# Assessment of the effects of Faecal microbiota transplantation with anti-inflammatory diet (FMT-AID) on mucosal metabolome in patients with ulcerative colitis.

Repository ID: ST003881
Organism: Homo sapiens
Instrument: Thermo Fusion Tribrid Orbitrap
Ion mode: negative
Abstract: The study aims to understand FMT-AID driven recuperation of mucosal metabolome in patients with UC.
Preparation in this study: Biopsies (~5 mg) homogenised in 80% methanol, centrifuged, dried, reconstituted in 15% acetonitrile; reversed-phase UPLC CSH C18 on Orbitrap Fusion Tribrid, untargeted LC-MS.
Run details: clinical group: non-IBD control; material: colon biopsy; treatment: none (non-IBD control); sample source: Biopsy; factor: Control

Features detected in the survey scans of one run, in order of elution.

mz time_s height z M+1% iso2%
147.0324 347 2.3e4 - - -
146.0246 347 1.6e4 - - -
172.0074 347 1.5e4 - - -
288.0185 347 1.4e4 - - -
304.0440 347 1.4e4 - - -
191.0480 347 1.1e4 - - -
95.0249 347 9.0e3 - - -
204.0302 349 1.1e5 - - -
160.0403 349 9.5e4 - - -
161.0454 349 8.8e4 - - -
206.0459 349 2.7e4 - - -
173.5390 349 2.4e4 - - -
357.1094 349 1.6e4 - - -
326.0260 349 1.4e4 - - -
284.1618 349 1.2e4 - - -
112.0039 349 7.0e3 - - -
563.1038 349 6.8e3 - - -
112.0402 351 1.1e5 1 5 -
350.1359 351 7.4e4 - - -
394.1386 351 1.2e4 - - -
376.0864 351 8.9e3 - - -
369.8611 351 8.2e3 - - -
394.1252 351 6.3e3 - - -
148.9389 351 6.1e3 - - -
270.0056 353 6.2e4 - - -
156.0301 353 1.9e4 - - -
380.1465 353 1.6e4 - - -
178.0509 353 1.6e4 - - -
260.1042 353 1.6e4 - - -
254.0672 353 1.2e4 - - -
301.9434 353 1.1e4 - - -
426.5610 353 1.1e4 - - -
331.9762 353 8.7e3 - - -
289.9344 353 6.8e3 - - -
253.9188 353 5.9e3 - - -
403.2201 354 1.7e4 - - -
706.2861 354 1.6e4 - - -
169.0506 354 1.5e4 - - -
125.0606 354 1.2e4 - - -
236.9266 354 8.2e3 - - -
349.1196 354 7.3e3 - - -
259.9768 354 6.0e3 - - -
410.1571 356 4.5e4 - - -
342.1673 356 3.5e4 - - -
142.0872 356 1.7e4 - - -
269.0679 356 1.6e4 - - -
169.0982 356 1.6e4 - - -
195.1139 356 1.0e4 - - -
337.9931 356 7.9e3 - - -
93.0344 358 8.0e4 - - -
286.9957 358 5.1e4 - - -
189.0769 358 2.3e4 - - -
245.0933 358 1.3e4 - - -
259.1090 358 1.3e4 - - -
291.8838 358 1.0e4 - - -
230.9970 358 8.2e3 - - -
135.9019 358 6.5e3 - - -
168.0665 358 6.4e3 - - -
250.0334 360 4.7e4 - - -
317.1144 360 4.1e4 - - -
281.1120 360 3.1e4 - - -
566.0517 360 3.0e4 - - -
175.0976 360 1.7e4 - - -
272.0155 360 1.3e4 - - -
343.0808 360 9.8e3 - - -
316.5318 360 8.6e3 - - -
208.9738 360 6.9e3 - - -
183.0662 361 3.2e4 - - -
91.0136 361 3.1e4 - - -
127.0763 361 2.9e4 - - -
248.0930 361 2.7e4 - - -
527.2129 361 2.1e4 - - -
200.0565 361 1.2e4 - - -
137.0355 361 8.9e3 - - -
134.8648 361 8.1e3 - - -
174.9604 361 7.8e3 - - -
252.9036 361 7.5e3 - - -
390.8744 361 6.7e3 - - -
184.0615 363 8.2e4 - - -
140.0716 363 7.1e4 - - -
215.0827 363 4.3e4 - - -
181.0982 363 1.6e4 - - -
139.0399 363 1.5e4 - - -
252.0490 363 1.5e4 - - -
198.8853 363 8.6e3 - - -
784.1504 363 7.3e3 - - -
346.0560 363 6.8e3 - - -
240.9030 363 6.2e3 - - -
356.1829 365 2.8e4 - - -
359.8526 365 9.5e3 - - -
413.2045 365 9.4e3 - - -
159.8938 365 8.0e3 - - -
227.8945 365 6.6e3 - - -
136.0403 367 1.6e4 - - -
617.9597 367 9.0e3 - - -
173.1043 367 6.1e3 - - -
295.1400 369 3.2e4 - - -
288.0526 369 2.6e4 - - -
213.0704 369 1.6e4 - - -
277.1230 369 1.0e4 - - -
127.0035 369 1.0e4 - - -
221.0104 369 9.6e3 - - -
314.1724 369 9.1e3 - - -
237.9078 369 7.3e3 - - -
128.0716 369 6.2e3 - - -
606.0748 370 8.9e4 - - -
662.1579 370 1.7e4 - - -
193.9519 370 1.2e4 - - -
394.1621 370 1.0e4 - - -
174.0560 370 9.1e3 - - -
222.9493 370 8.5e3 - - -
204.9667 370 7.6e3 - - -
283.8931 370 7.3e3 - - -
411.1273 372 5.6e4 - - -
259.1090 372 2.7e4 - - -
307.8907 372 1.7e4 - - -
309.1190 372 1.1e4 - - -
112.9876 372 1.0e4 - - -
294.0986 372 9.1e3 - - -
535.0377 372 8.1e3 - - -
576.8641 372 7.0e3 - - -
145.9416 372 6.9e3 - - -
146.9232 374 2.9e4 - - -
289.8856 374 1.4e4 - - -
489.5716 374 1.0e4 - - -
327.8594 374 8.2e3 - - -
364.1516 374 7.9e3 - - -
116.9143 374 7.3e3 - - -
144.0301 374 6.5e3 - - -
167.0349 374 6.4e3 - - -
335.8911 376 5.2e4 - - -
201.0769 376 2.7e4 - - -
435.1340 376 2.2e4 - - -
211.0612 376 1.1e4 - - -
428.2152 376 8.5e3 - - -
226.0651 376 7.5e3 - - -
406.0912 376 7.0e3 - - -
421.8837 376 6.7e3 - - -
84.9905 376 6.1e3 - - -
241.8922 376 5.9e3 - - -
293.1145 377 1.1e5 1 15 -
206.0459 377 2.3e4 - - -
119.9468 377 2.2e4 - - -
126.0018 377 1.7e4 - - -
233.1032 377 1.2e4 - - -
413.2044 377 9.0e3 - - -
215.0328 377 8.2e3 - - -
236.8780 377 7.2e3 - - -
203.0925 379 5.2e4 - - -
145.0505 379 4.1e4 - - -
169.9917 379 3.0e4 - - -
172.0979 379 2.9e4 - - -
320.0754 379 2.3e4 - - -
279.1352 379 1.1e4 - - -
95.0249 379 6.4e3 - - -
164.9272 381 4.5e4 - - -
301.1196 381 3.1e4 - - -
184.9159 381 2.7e4 - - -
104.9537 381 1.8e4 - - -
220.0617 381 1.0e4 - - -
107.0156 381 8.0e3 - - -
91.0989 381 6.0e3 - - -
102.9566 383 5.2e4 - - -
91.0129 383 3.1e4 - - -
338.1247 383 1.1e4 - - -
284.1619 383 1.0e4 - - -
175.0611 383 8.3e3 - - -
154.9186 383 8.2e3 - - -
150.9828 383 8.0e3 - - -
148.9389 383 7.3e3 - - -
201.9061 383 6.5e3 - - -
178.9777 385 4.8e4 - - -
304.9141 385 4.6e4 - - -
230.1035 385 3.0e4 - - -
91.0126 385 2.9e4 - - -
89.0259 385 2.0e4 - - -
324.5293 385 1.4e4 - - -
132.8677 385 1.3e4 - - -
232.9446 385 7.9e3 - - -
437.8487 385 7.5e3 - - -
336.8907 385 6.3e3 - - -
191.9462 386 2.8e4 - - -
286.9699 386 1.1e4 - - -
208.9738 386 7.5e3 - - -
310.8707 386 6.0e3 - - -
191.0350 388 9.1e4 - - -
129.9756 388 8.3e4 - - -
178.9490 388 2.6e4 - - -
189.1132 388 1.6e4 - - -
155.0349 388 1.1e4 - - -
112.9720 388 8.6e3 - - -
219.9313 388 8.0e3 - - -
96.9492 388 7.1e3 - - -
167.0713 388 7.1e3 - - -
203.0866 388 6.4e3 - - -
103.9200 388 6.2e3 - - -
239.0563 390 1.2e4 - - -
375.8781 390 1.1e4 - - -
384.8751 390 1.0e4 - - -
318.1462 390 9.3e3 - - -
